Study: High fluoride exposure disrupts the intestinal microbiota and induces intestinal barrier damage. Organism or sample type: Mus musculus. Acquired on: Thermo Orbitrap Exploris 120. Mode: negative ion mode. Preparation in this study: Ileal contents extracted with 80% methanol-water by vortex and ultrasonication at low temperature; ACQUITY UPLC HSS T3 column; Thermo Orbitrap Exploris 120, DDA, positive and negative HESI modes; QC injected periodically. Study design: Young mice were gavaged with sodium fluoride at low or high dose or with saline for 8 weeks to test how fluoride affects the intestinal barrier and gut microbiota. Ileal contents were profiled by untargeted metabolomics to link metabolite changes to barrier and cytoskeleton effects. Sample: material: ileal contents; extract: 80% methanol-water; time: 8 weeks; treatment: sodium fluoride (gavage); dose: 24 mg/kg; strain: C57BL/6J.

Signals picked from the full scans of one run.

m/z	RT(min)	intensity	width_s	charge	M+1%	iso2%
526.2834	4.18	6.2e5	3	-	-	-
327.2171	4.18	5.9e5	7	-	-	-
364.1788	4.18	4.9e5	4	-	-	-
448.2364	4.19	2.5e6	4	-	-	-
544.2570	4.19	1.7e6	4	1	18	-
509.7592	4.19	1.0e6	5	-	-	-
473.2569	4.19	7.8e5	4	1	46	-
814.3100	4.19	5.1e5	2	-	-	-
241.1076	4.19	4.3e5	2	-	-	-
201.1129	4.19	1.2e6	2	-	-	-
405.1580	4.19	9.8e5	5	-	-	-
590.2453	4.19	5.8e5	6	1	46	-
388.1789	4.19	4.3e5	7	-	-	-
529.2678	4.20	2.2e6	4	2	55	-
421.2585	4.20	1.6e6	4	1	25	-
545.2786	4.20	1.4e6	10	-	-	-
236.0957	4.20	8.9e5	4	-	-	-
355.1210	4.20	5.4e5	5	-	-	-
301.2013	4.20	5.2e5	3	-	-	-
709.3792	4.20	3.6e5	3	-	-	-
774.8648	4.20	6.4e5	3	2	107	-
955.4895	4.20	5.2e5	2	1	37	-
283.0606	4.20	4.0e5	2	-	-	-
503.3004	4.20	3.9e5	3	-	-	-
362.1637	4.20	3.7e5	7	-	-	-
517.3163	4.21	2.7e6	2	1	34	-
544.2935	4.21	1.1e6	3	-	-	-
481.3163	4.21	8.2e5	3	1	37	-
500.2750	4.21	8.1e5	2	-	-	-
400.1964	4.21	6.8e5	2	-	-	-
561.2816	4.21	6.4e5	4	-	-	-
547.2937	4.21	2.3e6	5	1	42	13
615.3376	4.21	1.2e6	2	1	35	-
540.2992	4.21	1.1e6	2	1	38	-
660.3410	4.21	9.2e5	6	1	34	-
543.2643	4.21	9.2e5	3	2	33	-
643.2593	4.21	4.4e5	2	-	-	-
570.3095	4.22	2.3e6	6	-	-	-
208.4954	4.22	1.8e6	21	-	-	-
373.1492	4.22	7.2e5	2	-	-	-
555.7777	4.22	4.2e5	2	-	-	-
297.1095	4.22	1.2e6	3	-	-	-
775.8696	4.22	5.5e5	3	2	60	-
430.2259	4.22	5.4e5	4	-	-	-
561.7476	4.22	4.9e5	4	2	53	-
387.2379	4.22	4.0e5	4	-	-	-
353.0328	4.23	2.4e6	4	1	17	-
639.2982	4.23	1.8e6	14	1	34	-
508.3274	4.23	1.5e6	2	1	26	-
391.1887	4.23	1.5e6	5	-	-	-
460.2698	4.23	1.0e6	2	1	31	-
462.0526	4.23	8.2e5	9	-	-	-
367.2120	4.23	7.7e5	9	-	-	-
305.1240	4.23	5.4e5	8	-	-	-
297.0956	4.23	4.4e5	3	-	-	-
581.7862	4.23	1.3e6	3	2	71	-
454.2880	4.23	4.7e5	1	-	-	-
588.2292	4.23	3.9e5	3	-	-	-
583.3124	4.24	9.4e5	2	-	-	-
561.3084	4.24	6.9e5	3	-	-	-
584.2482	4.24	5.7e5	4	-	-	-
499.7517	4.24	4.8e5	1	-	-	-
567.3168	4.24	2.0e6	2	1	33	-
208.9913	4.24	9.3e5	16	-	-	-
580.7779	4.24	5.2e5	3	-	-	-
938.5650	4.25	2.6e6	3	1	53	-
561.2454	4.25	7.7e5	5	-	-	-
228.0747	4.25	4.6e5	2	-	-	-
518.2835	4.25	2.1e6	4	-	-	-
492.2417	4.25	1.6e6	6	-	-	-
593.2275	4.25	7.1e5	12	-	-	-
597.2437	4.25	5.7e5	2	-	-	-
664.2091	4.25	5.4e5	5	-	-	-
559.2939	4.25	5.0e5	2	-	-	-
234.1130	4.26	6.4e5	1	-	-	-
128.8218	4.26	4.7e5	3	-	-	-
451.2698	4.26	4.5e5	3	-	-	-
501.2889	4.26	1.4e6	4	-	-	-
345.1002	4.26	1.1e6	4	-	-	-
515.2220	4.26	7.3e5	3	-	-	-
402.1947	4.26	5.7e5	2	-	-	-
74.1547	4.26	4.2e5	5	-	-	-
515.2459	4.27	1.8e6	4	-	-	-
128.5721	4.27	1.8e6	4	-	-	-
296.6385	4.27	1.3e6	13	-	-	-
519.2895	4.27	4.9e5	5	-	-	-
401.2538	4.27	4.9e5	4	-	-	-
614.2083	4.27	2.5e6	6	1	44	-
413.1627	4.27	8.7e5	3	-	-	-
662.2141	4.27	8.4e5	6	-	-	-
598.2134	4.27	6.9e5	11	-	-	-
213.9756	4.27	6.4e5	10	-	-	-
552.2995	4.27	6.1e5	6	-	-	-
128.5689	4.27	5.1e5	3	-	-	-
596.2390	4.28	1.7e6	13	-	-	-
513.2510	4.28	1.1e6	4	-	-	-
277.7696	4.28	9.9e5	18	-	-	-
484.2733	4.28	2.4e6	3	1	34	-
582.2710	4.28	1.6e6	5	-	-	-
559.2938	4.28	5.4e5	3	-	-	-
119.0347	4.28	4.5e5	11	-	-	-
423.1505	4.28	4.4e5	4	-	-	-
529.2686	4.29	2.0e6	3	2	96	-
287.6111	4.29	2.0e6	20	2	34	-
478.3162	4.29	1.6e6	3	1	37	-
963.5969	4.29	5.3e5	1	-	-	-
487.3059	4.29	1.3e6	2	1	26	-
541.2471	4.29	8.3e5	3	-	-	-
416.9939	4.29	7.4e5	12	-	-	-
506.3118	4.29	7.0e5	1	-	-	-
557.3340	4.29	4.4e5	5	-	-	-
443.2562	4.29	1.1e6	2	1	35	-
936.5488	4.30	9.2e5	4	1	71	-
513.9739	4.30	6.3e5	3	-	-	-
546.2401	4.30	6.2e5	3	-	-	-
493.2442	4.30	5.3e5	6	-	-	-
228.0746	4.30	4.6e5	3	-	-	-
298.6174	4.30	1.1e6	11	-	-	-
379.1209	4.30	8.6e5	6	-	-	-
906.5743	4.30	7.3e5	2	1	49	-
446.2748	4.30	6.6e5	2	-	-	-
597.2415	4.30	4.7e5	5	-	-	-
296.4817	4.30	3.6e5	3	-	-	-
527.2668	4.31	1.3e6	5	-	-	-
236.0719	4.31	6.1e5	7	-	-	-
456.2594	4.31	2.1e6	2	1	25	-
521.3234	4.31	2.0e6	2	1	34	17
432.2418	4.31	7.1e5	5	-	-	-
255.8216	4.31	5.6e5	7	-	-	-
547.3849	4.31	4.6e5	2	-	-	-
402.1946	4.32	4.7e5	3	-	-	-
539.3222	4.32	3.9e5	4	-	-	-
535.3377	4.32	2.5e6	2	1	30	-
977.5752	4.32	1.3e6	2	1	75	-
528.7638	4.32	9.0e5	3	-	-	-
430.2257	4.32	8.3e5	5	1	33	-
439.2691	4.32	4.2e5	2	-	-	-
562.2107	4.32	3.9e5	2	-	-	-
213.1129	4.32	3.9e5	3	-	-	-
419.2436	4.32	3.7e5	3	-	-	-
289.1206	4.33	7.5e5	29	-	-	-
356.1526	4.33	6.7e5	4	-	-	-
329.1057	4.33	5.6e5	4	-	-	-
257.8186	4.33	5.2e5	6	-	-	-
465.2480	4.33	5.0e5	3	-	-	-
363.0170	4.33	4.8e5	7	-	-	-
557.7807	4.33	4.6e5	3	2	80	-
920.5537	4.33	1.1e6	2	1	49	-
201.8016	4.33	6.7e5	9	-	-	-
367.2117	4.33	5.8e5	8	-	-	-
235.0642	4.33	5.0e5	12	-	-	-
465.2249	4.34	1.2e6	4	-	-	-
499.7519	4.34	2.9e6	2	2	47	-
389.1628	4.34	1.6e6	6	-	-	-
296.6336	4.34	9.8e5	3	-	-	-
468.2163	4.34	8.4e5	3	1	36	-
582.7938	4.34	7.0e5	2	-	-	-
550.2837	4.35	1.1e6	4	1	39	-
405.2632	4.35	6.0e5	3	1	39	-
488.2392	4.35	4.5e5	5	-	-	-
551.3215	4.35	4.1e5	3	1	45	-
153.8682	4.35	1.0e6	14	-	-	-
296.5939	4.35	8.0e5	4	2	41	-
155.8653	4.35	5.9e5	19	-	-	-
616.2219	4.36	7.8e5	16	-	-	-
440.2104	4.36	8.6e5	6	1	37	-
440.2643	4.36	7.5e5	2	1	36	-
486.7445	4.36	4.4e5	3	-	-	-
420.2420	4.37	4.5e5	4	-	-	-
461.7358	4.37	7.2e5	2	-	-	-
469.7338	4.37	6.4e5	2	2	51	-
498.7553	4.37	6.2e5	2	-	-	-
526.2832	4.37	5.7e5	7	-	-	-
365.2092	4.37	5.6e5	2	-	-	-
547.3855	4.37	5.5e5	2	-	-	-
439.2464	4.37	5.0e5	2	-	-	-
425.2534	4.37	4.7e5	2	-	-	-
408.2227	4.37	4.5e5	2	-	-	-
459.2508	4.37	9.7e5	2	-	-	-
392.2278	4.37	5.4e5	2	-	-	-
479.2988	4.37	5.4e5	4	1	28	-
445.1524	4.37	4.6e5	2	-	-	-
460.7284	4.37	4.5e5	3	-	-	-
523.1450	4.37	3.9e5	3	-	-	-
464.3010	4.38	1.2e6	3	-	-	-
532.3027	4.38	1.0e6	8	1	15	-
365.2323	4.38	8.1e5	2	1	29	-
439.2815	4.38	7.2e5	2	1	33	-
540.2985	4.38	4.1e5	3	-	-	-
703.3257	4.38	2.0e6	6	1	39	12
536.2776	4.38	5.7e5	3	2	67	-
542.3148	4.39	2.6e6	2	1	32	-
554.3152	4.39	2.1e6	9	-	-	-
510.2875	4.39	7.7e5	4	1	42	22
503.2490	4.39	7.7e5	4	1	31	-
467.2409	4.39	7.5e5	8	-	-	-
363.1933	4.39	4.6e5	3	-	-	-
671.2715	4.39	4.3e5	4	1	40	-
390.2123	4.39	3.8e5	4	-	-	-
578.2422	4.39	3.6e5	3	-	-	-
